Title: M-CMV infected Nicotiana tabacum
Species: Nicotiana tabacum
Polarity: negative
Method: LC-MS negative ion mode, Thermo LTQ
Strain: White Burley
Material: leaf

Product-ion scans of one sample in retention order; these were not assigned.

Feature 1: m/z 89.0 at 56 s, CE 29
strong (>30%): 88.7
weak (<5%): 70.9

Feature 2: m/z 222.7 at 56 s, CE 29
strong (>30%): 178.7
medium (5-30%): 222.9
weak (<5%): 199.8 200.5 204.6 208.7

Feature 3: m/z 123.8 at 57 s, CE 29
strong (>30%): 61.7 79.7
medium (5-30%): 79.1 123.9
weak (<5%): 103.8 104.8

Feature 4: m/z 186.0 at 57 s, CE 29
strong (>30%): 124.0 147.0 147.9 166.0 167.0 167.9
medium (5-30%): 91.8 92.9 115.9 116.9 122.8 124.9 141.0 142.1

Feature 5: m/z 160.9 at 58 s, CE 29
strong (>30%): 116.7
weak (<5%): 100.8 130.9 132.9 160.8

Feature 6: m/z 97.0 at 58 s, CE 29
strong (>30%): 96.7
weak (<5%): 52.8

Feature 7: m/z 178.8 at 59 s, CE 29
strong (>30%): 134.7
medium (5-30%): 160.9
weak (<5%): 142.9

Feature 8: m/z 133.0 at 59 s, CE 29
strong (>30%): 114.8 132.7
weak (<5%): 86.7

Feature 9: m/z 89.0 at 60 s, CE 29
strong (>30%): 88.7
weak (<5%): 58.9 71.0 84.9

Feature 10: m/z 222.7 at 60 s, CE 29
strong (>30%): 160.8 178.6
medium (5-30%): 100.8 112.9 163.0 181.0
weak (<5%): 70.7 142.9 158.8 205.0 208.9 222.9

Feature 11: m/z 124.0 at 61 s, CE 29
strong (>30%): 61.6 79.7
medium (5-30%): 79.1 104.8 123.9
weak (<5%): 104.1

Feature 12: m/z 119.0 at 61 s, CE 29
strong (>30%): 118.9
medium (5-30%): 74.1 74.9 86.8 90.9 100.9
weak (<5%): 58.5 60.7 76.8 85.8 89.0 89.8 91.9 101.9
